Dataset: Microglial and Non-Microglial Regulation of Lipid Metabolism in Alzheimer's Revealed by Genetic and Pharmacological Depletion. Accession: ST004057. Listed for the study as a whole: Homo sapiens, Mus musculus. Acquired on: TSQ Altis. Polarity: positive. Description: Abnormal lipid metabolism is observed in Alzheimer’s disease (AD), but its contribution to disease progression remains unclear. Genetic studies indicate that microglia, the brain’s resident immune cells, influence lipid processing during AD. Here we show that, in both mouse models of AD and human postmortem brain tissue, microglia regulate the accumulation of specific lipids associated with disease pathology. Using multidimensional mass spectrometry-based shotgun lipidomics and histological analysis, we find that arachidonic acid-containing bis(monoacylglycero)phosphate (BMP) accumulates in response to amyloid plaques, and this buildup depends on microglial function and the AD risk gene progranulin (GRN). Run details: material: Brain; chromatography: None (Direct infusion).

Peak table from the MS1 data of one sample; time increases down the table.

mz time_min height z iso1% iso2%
639.0 5.74 3.6e5 - - -
673.3 5.74 3.5e5 - - -
877.5 5.74 3.4e5 - - -
685.1 5.74 3.3e5 - - -
664.5 5.74 3.2e5 - - -
887.6 5.74 3.2e5 - - -
938.5 5.74 3.1e5 - - -
902.0 5.74 3.0e5 - - -
920.5 5.74 3.0e5 - - -
778.0 5.75 6.6e5 - - -
731.4 5.75 4.6e5 - - -
619.1 5.75 4.4e5 - - -
733.1 5.75 3.3e5 - - -
729.1 5.75 3.1e5 - - -
667.0 5.75 3.0e5 - - -
634.9 5.76 6.3e5 - - -
636.4 5.76 5.6e5 - - -
866.8 5.76 3.0e5 - - -
623.1 5.78 5.6e5 - - -
932.5 5.79 5.8e5 1 63 -
778.9 5.79 5.6e5 - - -
689.4 5.79 3.6e5 - - -
630.2 5.79 3.1e5 - - -
875.5 5.80 3.0e5 - - -
752.6 5.82 6.4e5 - - -
729.6 5.82 5.3e5 - - -
659.1 5.82 3.8e5 - - -
970.4 5.82 3.8e5 - - -
719.3 5.82 3.5e5 - - -
712.3 5.83 5.1e5 - - -
923.5 5.83 4.6e5 - - -
759.3 5.83 4.5e5 - - -
640.2 5.83 3.3e5 - - -
676.3 5.83 3.1e5 - - -
858.9 5.83 3.0e5 - - -
641.3 5.85 8.0e5 - - -
643.2 5.85 4.0e5 - - -
717.2 5.86 4.2e5 - - -
671.4 5.86 3.5e5 - - -
944.8 5.86 3.0e5 - - -
650.0 5.86 3.0e5 - - -
706.6 5.87 4.4e5 - - -
611.0 5.87 3.9e5 - - -
748.1 5.87 3.8e5 - - -
918.5 5.87 3.3e5 - - -
864.7 5.89 4.1e5 - - -
867.5 5.89 3.6e5 - - -
827.5 5.89 3.5e5 - - -
688.4 5.89 3.5e5 - - -
728.9 5.89 3.5e5 - - -
651.0 5.89 3.4e5 - - -
861.6 5.89 3.3e5 - - -
908.8 5.89 3.1e5 - - -
628.9 5.89 3.1e5 - - -
634.3 5.90 3.9e5 - - -
909.3 5.90 3.7e5 - - -
647.6 5.90 3.4e5 - - -
645.7 5.90 3.1e5 - - -
677.5 5.91 5.1e5 - - -
635.3 5.91 4.6e5 - - -
687.5 5.91 4.4e5 - - -
910.4 5.91 4.3e5 - - -
733.0 5.91 4.2e5 - - -
697.6 5.91 3.3e5 - - -
643.4 5.91 3.1e5 - - -
893.4 5.91 3.0e5 - - -
880.6 5.93 3.7e5 - - -
632.4 5.94 5.7e5 - - -
710.8 5.94 4.2e5 - - -
603.1 5.94 4.1e5 - - -
832.1 5.94 3.5e5 - - -
870.7 5.94 3.2e5 - - -
803.8 5.94 3.1e5 - - -
777.9 5.95 5.6e5 - - -
662.7 5.95 3.4e5 - - -
661.3 5.95 3.2e5 - - -
630.9 5.95 3.1e5 - - -
625.4 5.97 4.7e5 - - -
901.6 5.97 4.6e5 - - -
829.5 5.97 3.8e5 - - -
906.5 5.97 3.5e5 - - -
704.7 5.97 3.4e5 - - -
645.1 5.97 3.3e5 - - -
623.4 5.97 3.1e5 - - -
610.3 5.97 3.0e5 - - -
620.4 5.98 4.1e5 - - -
826.8 5.98 4.0e5 - - -
860.1 5.98 3.3e5 - - -
602.2 5.98 3.1e5 - - -
698.4 5.99 5.2e5 - - -
657.2 5.99 3.5e5 - - -
876.6 5.99 3.4e5 - - -
778.7 6.01 4.6e5 - - -
870.3 6.01 3.1e5 - - -
913.7 6.02 5.3e5 - - -
914.5 6.02 5.2e5 - - -
690.1 6.02 4.6e5 - - -
626.1 6.02 3.3e5 - - -
751.4 6.03 5.7e5 - - -
629.4 6.03 5.3e5 - - -
881.4 6.03 3.2e5 - - -
834.8 6.05 4.7e5 1 66 -
976.4 6.05 3.0e5 - - -
639.6 6.06 3.7e5 - - -
602.5 6.06 3.4e5 - - -
668.4 6.06 3.4e5 - - -
622.8 6.06 3.0e5 - - -
702.8 6.07 3.3e5 - - -
647.6 6.07 3.1e5 - - -
903.7 6.09 4.2e5 1 88 -
860.2 6.09 3.3e5 1 67 -
834.1 6.09 3.0e5 - - -
651.3 6.10 6.2e5 - - -
779.3 6.10 5.9e5 - - -
730.8 6.10 3.7e5 - - -
631.7 6.10 3.6e5 - - -
650.4 6.10 3.2e5 - - -
715.0 6.10 3.1e5 - - -
913.4 6.11 3.2e5 - - -
649.4 6.11 3.1e5 - - -
624.3 6.11 3.0e5 - - -
752.7 6.13 6.4e5 - - -
664.3 6.13 5.1e5 1 66 -
929.7 6.13 5.1e5 - - -
750.7 6.13 4.0e5 - - -
688.8 6.13 3.9e5 - - -
610.8 6.13 3.7e5 - - -
662.9 6.13 3.4e5 - - -
667.3 6.13 3.4e5 - - -
633.0 6.13 3.2e5 - - -
687.3 6.14 3.9e5 - - -
672.3 6.14 3.6e5 - - -
605.5 6.14 3.4e5 - - -
691.1 6.14 3.3e5 - - -
613.5 6.14 3.2e5 - - -
952.1 6.14 3.2e5 - - -
706.6 6.14 3.0e5 - - -
717.6 6.17 5.5e5 - - -
641.0 6.17 4.4e5 - - -
888.9 6.17 3.5e5 - - -
726.6 6.17 3.3e5 - - -
671.2 6.17 3.1e5 - - -
879.5 6.17 3.0e5 - - -
604.3 6.18 4.9e5 - - -
711.0 6.18 3.6e5 - - -
960.5 6.18 3.2e5 - - -
716.9 6.18 3.1e5 - - -
862.8 6.18 3.0e5 - - -
708.3 6.19 3.9e5 - - -
716.0 6.19 3.8e5 - - -
859.4 6.21 4.0e5 - - -
677.2 6.21 3.4e5 - - -
829.3 6.21 3.4e5 - - -
833.0 6.21 3.2e5 - - -
969.6 6.21 3.0e5 - - -
861.8 6.21 3.0e5 - - -
673.0 6.21 3.0e5 - - -
615.3 6.22 4.7e5 - - -
614.2 6.22 3.9e5 - - -
635.7 6.22 3.7e5 - - -
675.8 6.22 3.4e5 - - -
935.1 6.22 3.3e5 - - -
702.5 6.22 3.3e5 - - -
602.1 6.22 3.2e5 - - -
707.3 6.23 5.9e5 - - -
687.8 6.23 3.8e5 - - -
637.6 6.23 3.7e5 - - -
751.7 6.23 3.6e5 - - -
643.3 6.23 3.6e5 - - -
603.0 6.23 3.5e5 - - -
877.7 6.23 3.4e5 - - -
612.8 6.23 3.3e5 - - -
603.4 6.25 7.2e5 - - -
855.5 6.25 5.6e5 - - -
684.4 6.25 5.0e5 - - -
607.2 6.26 5.2e5 - - -
868.4 6.26 4.4e5 - - -
615.4 6.26 3.6e5 - - -
649.0 6.26 3.3e5 - - -
836.5 6.27 4.8e5 - - -
691.3 6.27 3.7e5 - - -
649.4 6.27 3.1e5 - - -
674.9 6.29 3.4e5 - - -
624.0 6.29 3.2e5 - - -
657.7 6.29 3.1e5 - - -
866.2 6.29 3.0e5 - - -
753.3 6.30 7.2e5 - - -
601.6 6.30 3.6e5 - - -
653.7 6.31 4.6e5 - - -
698.9 6.31 3.2e5 - - -
604.7 6.31 3.2e5 - - -
664.2 6.31 3.0e5 - - -
611.3 6.33 4.2e5 - - -
606.8 6.33 3.1e5 - - -
650.3 6.33 3.1e5 - - -
914.0 6.34 3.7e5 - - -
733.1 6.34 3.3e5 - - -
777.3 6.35 6.4e5 - - -
648.5 6.35 3.9e5 - - -
745.8 6.35 3.1e5 - - -
955.0 6.35 3.0e5 - - -
822.3 6.37 4.6e5 - - -
660.7 6.37 3.6e5 - - -
965.8 6.37 3.4e5 - - -
642.5 6.37 3.3e5 - - -
632.9 6.37 3.3e5 - - -
658.7 6.37 3.1e5 - - -
858.4 6.38 4.5e5 - - -
699.9 6.38 4.1e5 - - -
638.8 6.38 3.9e5 - - -
687.3 6.38 3.5e5 - - -
708.1 6.41 3.4e5 - - -
714.4 6.42 3.0e5 - - -
658.3 6.43 5.2e5 - - -
721.4 6.43 4.0e5 - - -
746.9 6.43 3.9e5 - - -
749.9 6.43 3.9e5 - - -
684.7 6.43 3.5e5 - - -
663.6 6.43 3.4e5 - - -
861.4 6.43 3.2e5 - - -
931.3 6.43 3.1e5 - - -
729.9 6.43 3.0e5 - - -
744.5 6.45 4.0e5 - - -
831.0 6.45 3.3e5 - - -
601.2 6.46 4.4e5 - - -
934.7 6.46 3.8e5 - - -
634.4 6.46 3.2e5 - - -
887.6 6.47 4.0e5 - - -
836.6 6.47 3.9e5 - - -
874.4 6.49 3.6e5 - - -
688.1 6.50 3.3e5 - - -
666.9 6.50 3.3e5 - - -
876.2 6.50 3.2e5 - - -
639.3 6.51 4.1e5 - - -
659.3 6.51 4.1e5 - - -
652.6 6.51 3.1e5 - - -
609.5 6.53 3.3e5 - - -
689.3 6.53 3.2e5 - - -
709.3 6.54 5.7e5 - - -
747.8 6.54 4.1e5 - - -
665.7 6.54 3.4e5 - - -
669.1 6.55 3.5e5 - - -
625.2 6.55 3.3e5 - - -
630.0 6.55 3.1e5 - - -
865.2 6.55 3.1e5 - - -
752.5 6.57 9.7e5 - - -
867.2 6.57 3.3e5 - - -
645.2 6.57 3.2e5 - - -
715.5 6.58 3.6e5 - - -
864.7 6.58 3.5e5 - - -
944.1 6.58 3.5e5 - - -
648.3 6.58 3.4e5 - - -
627.1 6.58 3.0e5 - - -
635.9 6.59 3.7e5 - - -
614.5 6.59 3.0e5 - - -
641.5 6.61 4.6e5 - - -
776.7 6.61 3.2e5 - - -
665.0 6.61 3.2e5 - - -
617.5 6.61 3.0e5 - - -
618.4 6.62 3.6e5 - - -
976.5 6.63 3.6e5 - - -
881.1 6.63 3.0e5 - - -
802.8 6.65 3.4e5 - - -
688.4 6.65 3.0e5 - - -
643.8 6.66 3.1e5 - - -
846.6 6.67 8.4e5 - - -
634.7 6.67 3.4e5 - - -
748.0 6.69 4.0e5 - - -
709.1 6.69 3.1e5 - - -
909.3 6.69 3.0e5 - - -
711.9 6.70 3.0e5 - - -
623.4 6.71 5.4e5 - - -
624.4 6.71 3.6e5 - - -
721.0 6.71 3.6e5 - - -
704.7 6.71 2.9e5 - - -
828.7 6.73 3.6e5 - - -
854.1 6.74 3.3e5 - - -
621.5 6.74 3.2e5 - - -
604.8 6.77 4.0e5 - - -
707.3 6.77 3.7e5 - - -
606.0 6.77 3.3e5 - - -
645.4 6.77 3.2e5 - - -
901.4 6.78 3.1e5 - - -
672.7 6.78 3.0e5 - - -
710.7 6.79 4.5e5 - - -
748.9 6.79 4.3e5 - - -
830.7 6.79 3.4e5 - - -
754.1 6.81 7.6e5 - - -
675.0 6.81 3.6e5 - - -
666.9 6.81 3.3e5 - - -
699.1 6.81 3.0e5 - - -
880.4 6.82 3.4e5 - - -
645.7 6.83 3.6e5 - - -
645.0 6.83 3.3e5 - - -
733.0 6.83 3.3e5 - - -
900.0 6.85 3.0e5 - - -
836.2 6.86 3.5e5 - - -
997.5 6.86 3.0e5 - - -
853.8 6.91 3.2e5 - - -
620.4 6.93 3.1e5 - - -
